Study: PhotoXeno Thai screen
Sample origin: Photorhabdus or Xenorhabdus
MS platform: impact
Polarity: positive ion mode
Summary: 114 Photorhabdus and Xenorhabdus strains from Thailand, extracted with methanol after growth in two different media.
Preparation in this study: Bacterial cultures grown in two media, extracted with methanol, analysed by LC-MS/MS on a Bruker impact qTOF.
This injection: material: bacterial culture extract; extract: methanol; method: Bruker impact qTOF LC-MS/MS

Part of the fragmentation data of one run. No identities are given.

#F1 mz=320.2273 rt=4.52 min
{(114.091 90), (130.008 27), (142.086 100), (148.018 13), (185.165 17), (201.134 25), (212.094 23), (213.160 26), (218.082 23), (225.102 50), (229.087 13), (271.108 35), (272.129 43), (273.106 93), (274.110 26), (296.209 14), (314.219 54), (318.133 31)}

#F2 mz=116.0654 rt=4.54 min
{(95.047 19), (102.043 15), (103.054 100), (105.044 27), (105.944 7)}

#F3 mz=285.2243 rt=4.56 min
{(100.075 3), (114.091 100), (115.094 7), (120.080 10), (131.128 5), (141.113 7), (142.086 57), (143.089 4), (156.113 3), (162.091 3), (166.086 5), (185.165 11), (213.160 20), (214.163 3), (227.187 11), (244.213 51), (245.216 6)}

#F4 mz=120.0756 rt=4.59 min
{(95.048 16), (102.047 26), (103.053 100), (104.057 23), (105.044 22), (106.046 9), (117.069 5), (118.063 8), (120.079 20)}

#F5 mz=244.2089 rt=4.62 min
{(95.060 11), (96.079 11), (97.992 14), (98.059 32), (103.053 47), (105.069 18), (114.100 16), (120.079 100), (121.080 11), (129.018 14), (131.128 22), (134.058 12), (148.076 12), (153.063 13), (154.073 64), (156.099 12), (217.134 11), (227.188 11)}

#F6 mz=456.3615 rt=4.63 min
{(114.090 64), (115.093 6), (120.080 6), (133.085 100), (141.113 9), (142.086 57), (143.089 6), (177.112 19), (185.164 13), (213.160 26), (214.164 8), (227.185 6), (244.213 24), (285.228 39), (285.731 11), (326.243 21), (357.296 12), (456.366 59)}

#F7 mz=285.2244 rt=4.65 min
{(100.075 3), (114.090 100), (115.094 7), (131.128 6), (141.113 8), (142.086 68), (143.089 5), (156.113 2), (185.165 16), (213.160 27), (214.163 3), (227.186 14), (244.213 65), (245.216 8), (254.197 2), (285.229 4)}

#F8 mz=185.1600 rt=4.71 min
{(97.968 65), (100.930 36), (103.052 40), (107.050 32), (108.055 40), (115.054 100), (116.056 40), (117.055 31), (118.065 56), (119.066 58), (123.043 44), (128.937 46), (130.066 33), (143.073 38), (144.053 34), (144.081 79), (155.059 36), (183.092 60)}

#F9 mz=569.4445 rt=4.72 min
{(185.164 2), (213.161 2), (244.211 3), (326.244 8), (439.325 2), (565.283 100), (566.286 63), (567.288 18), (569.449 16)}

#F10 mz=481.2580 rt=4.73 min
{(104.051 33), (116.069 33), (120.080 26), (130.049 12), (142.086 16), (159.116 13), (203.119 13), (205.104 13), (213.163 13), (217.119 13), (233.166 21), (253.119 13), (261.161 14), (263.143 29), (326.239 13), (352.097 14), (397.128 12), (481.262 100)}

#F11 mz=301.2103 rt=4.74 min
{(112.086 4), (114.091 48), (118.068 100), (119.071 6), (120.063 4), (131.128 5), (141.113 6), (142.086 36), (144.081 11), (185.164 4), (213.160 11), (217.137 20), (220.088 3), (227.186 10), (244.213 43), (245.132 6), (245.216 6), (253.166 5)}

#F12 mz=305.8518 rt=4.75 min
{(112.086 30), (114.091 23), (118.068 36), (120.063 21), (142.086 26), (144.080 100), (173.093 18), (174.092 18), (185.103 16), (185.164 23), (191.103 25), (213.159 16), (244.213 26), (245.215 19), (253.167 43), (270.191 16), (302.214 22), (305.856 55)}
